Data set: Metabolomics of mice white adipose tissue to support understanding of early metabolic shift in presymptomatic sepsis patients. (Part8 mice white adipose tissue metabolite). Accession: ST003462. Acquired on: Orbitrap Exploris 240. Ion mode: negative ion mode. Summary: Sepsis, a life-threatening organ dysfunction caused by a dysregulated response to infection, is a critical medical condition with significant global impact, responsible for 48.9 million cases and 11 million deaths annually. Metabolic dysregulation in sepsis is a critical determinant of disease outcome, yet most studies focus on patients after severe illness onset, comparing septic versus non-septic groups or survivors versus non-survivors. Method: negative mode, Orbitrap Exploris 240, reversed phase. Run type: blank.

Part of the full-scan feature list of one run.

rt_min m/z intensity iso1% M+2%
8.83 321.872 3.3e4 - -
8.83 388.890 3.3e4 - -
8.83 305.910 3.2e4 - -
8.83 861.121 2.9e4 - -
8.84 300.920 1.1e5 - -
8.84 393.250 8.4e4 - -
8.84 455.188 7.2e4 - -
8.84 349.867 5.8e4 - -
8.84 396.146 5.2e4 - -
8.84 141.936 4.7e4 - -
8.84 233.890 3.7e4 - -
8.85 472.109 9.2e4 - -
8.85 444.879 4.9e4 - -
8.85 384.873 4.7e4 - -
8.85 171.947 4.7e4 - -
8.86 221.954 2.9e4 - -
8.86 134.988 2.8e4 - -
8.87 394.152 1.1e5 - -
8.87 377.162 9.5e4 - -
8.87 445.149 6.4e4 - -
8.87 136.984 3.5e4 - -
8.88 172.894 4.4e4 - -
8.88 89.941 3.4e4 - -
8.88 188.888 3.3e4 - -
8.88 141.868 3.2e4 - -
8.88 398.887 2.5e4 - -
8.89 327.906 3.7e4 - -
8.89 187.889 3.3e4 - -
8.89 617.767 3.3e4 - -
8.89 403.850 3.1e4 - -
8.90 214.880 4.3e4 - -
8.90 522.776 3.2e4 - -
8.90 306.908 3.2e4 - -
8.90 330.899 3.1e4 - -
8.90 452.923 3.0e4 - -
8.90 372.898 2.6e4 - -
8.91 573.789 3.2e4 - -
8.91 402.851 3.2e4 - -
8.91 483.792 2.5e4 - -
8.92 228.897 3.2e4 - -
8.92 538.801 3.1e4 - -
8.92 182.902 3.1e4 - -
8.92 216.870 3.1e4 - -
8.94 134.895 8.7e4 - -
8.94 544.997 4.8e4 - -
8.94 212.921 4.7e4 - -
8.94 121.923 4.2e4 - -
8.94 132.923 3.9e4 - -
8.94 474.193 2.8e4 - -
8.94 83.931 2.7e4 - -
8.94 147.939 2.6e4 - -
8.95 314.848 5.0e4 - -
8.95 173.876 4.0e4 - -
8.95 657.749 3.7e4 - -
8.95 756.740 3.1e4 - -
8.95 130.939 2.7e4 - -
8.95 181.907 2.5e4 - -
8.96 219.949 8.9e4 - -
8.96 238.858 4.2e4 - -
8.96 256.867 3.5e4 - -
8.96 348.839 3.0e4 - -
8.97 219.951 8.7e4 - -
8.97 538.826 4.3e4 - -
8.97 159.008 3.8e4 - -
8.97 184.890 3.8e4 - -
8.97 147.942 3.4e4 - -
8.97 124.891 3.0e4 - -
8.97 162.934 2.9e4 - -
8.97 678.797 2.6e4 - -
8.98 457.099 1.2e5 - -
8.98 525.087 1.1e5 - -
8.98 223.900 9.1e4 - -
8.98 447.144 9.0e4 29 -
8.98 661.062 7.3e4 - -
8.98 237.873 3.7e4 - -
8.98 285.853 3.6e4 - -
8.98 793.691 3.4e4 - -
8.98 426.103 3.3e4 - -
8.98 496.790 3.1e4 - -
8.98 327.906 3.0e4 - -
8.98 146.884 3.0e4 - -
8.98 324.846 3.0e4 - -
8.99 524.776 4.1e4 - -
8.99 603.030 3.9e4 - -
8.99 174.865 3.8e4 - -
8.99 106.944 3.7e4 - -
8.99 671.018 3.7e4 - -
8.99 464.164 3.2e4 - -
8.99 251.938 3.2e4 - -
8.99 218.952 3.1e4 - -
8.99 406.862 2.9e4 - -
8.99 363.882 2.8e4 - -
8.99 179.903 2.8e4 - -
9.00 362.941 5.0e4 - -
9.00 474.781 4.3e4 - -
9.00 126.874 4.2e4 - -
9.00 517.779 3.7e4 - -
9.00 325.906 3.6e4 - -
9.00 186.114 3.0e4 - -
9.00 602.765 2.7e4 - -
9.00 204.974 2.6e4 - -
9.00 191.946 2.5e4 - -
9.00 219.030 2.5e4 - -
9.01 593.074 6.7e4 - -
9.01 515.131 4.2e4 - -
9.01 357.922 3.9e4 - -
9.01 468.816 3.9e4 - -
9.01 394.818 3.5e4 - -
9.01 320.833 2.7e4 - -
9.02 178.911 5.3e4 - -
9.02 250.884 5.1e4 - -
9.02 289.895 4.7e4 - -
9.02 458.862 4.3e4 - -
9.02 178.904 3.5e4 - -
9.02 130.984 3.3e4 - -
9.02 324.908 3.3e4 - -
9.02 187.873 3.2e4 - -
9.03 223.901 9.8e4 - -
9.03 556.817 4.5e4 - -
9.03 263.866 3.9e4 - -
9.03 323.169 3.6e4 - -
9.03 365.884 3.1e4 - -
9.03 556.792 2.8e4 - -
9.03 343.893 2.8e4 - -
9.04 102.934 7.2e4 - -
9.04 117.000 3.5e4 - -
9.04 477.778 3.4e4 - -
9.04 598.854 3.2e4 - -
9.06 431.107 8.7e4 - -
9.06 400.069 8.0e4 - -
9.06 421.078 5.3e4 - -
9.06 159.887 5.0e4 - -
9.06 204.897 3.7e4 - -
9.06 240.855 3.5e4 - -
9.06 417.849 3.2e4 - -
9.06 276.896 2.8e4 - -
9.07 398.072 1.2e5 - -
9.07 293.179 5.1e4 - -
9.07 174.951 3.3e4 - -
9.07 617.767 3.2e4 - -
9.07 340.203 3.2e4 - -
9.07 94.917 3.1e4 - -
9.08 421.188 6.8e4 - -
9.08 550.125 6.4e4 - -
9.08 508.134 5.2e4 - -
9.08 417.207 5.2e4 - -
9.08 297.925 4.8e4 - -
9.08 384.874 4.6e4 - -
9.08 492.167 4.3e4 - -
9.08 510.083 3.8e4 - -
9.08 463.890 3.6e4 - -
9.08 119.033 3.3e4 - -
9.09 462.878 8.8e4 - -
9.09 434.137 7.1e4 - -
9.09 738.021 6.7e4 - -
9.09 490.169 6.2e4 - -
9.09 498.104 5.9e4 - -
9.09 402.867 5.3e4 - -
9.09 480.140 5.1e4 - -
9.09 407.879 5.1e4 - -
9.09 489.174 5.0e4 - -
9.09 593.100 5.0e4 - -
9.09 476.104 4.8e4 - -
9.09 463.151 4.8e4 - -
9.09 444.166 4.7e4 - -
9.09 130.875 3.7e4 - -
9.09 538.801 3.5e4 - -
9.09 209.929 2.7e4 - -
9.10 147.939 3.7e4 - -
9.10 594.838 3.0e4 - -
9.10 256.921 3.0e4 - -
9.10 89.941 2.8e4 - -
9.10 319.890 2.8e4 - -
9.10 398.886 2.7e4 - -
9.10 403.849 2.7e4 - -
9.11 455.187 5.7e4 - -
9.11 155.897 5.6e4 - -
9.12 524.776 4.2e4 - -
9.12 233.890 3.9e4 - -
9.12 235.934 3.7e4 - -
9.12 146.884 3.1e4 - -
9.12 134.988 3.0e4 - -
9.12 530.792 2.8e4 - -
9.13 535.807 3.2e4 - -
9.13 481.793 2.9e4 - -
9.14 542.249 1.2e5 - -
9.14 522.193 6.7e4 - -
9.14 534.217 5.0e4 - -
9.14 793.690 3.7e4 - -
9.14 288.936 3.5e4 - -
9.14 165.894 2.9e4 - -
9.14 102.957 2.6e4 - -
9.14 181.907 2.4e4 - -
9.15 738.767 5.6e4 - -
9.15 496.790 4.7e4 - -
9.15 259.919 2.5e4 - -
9.15 402.851 2.5e4 - -
9.16 489.825 3.7e4 - -
9.16 514.893 3.5e4 - -
9.16 538.826 3.3e4 - -
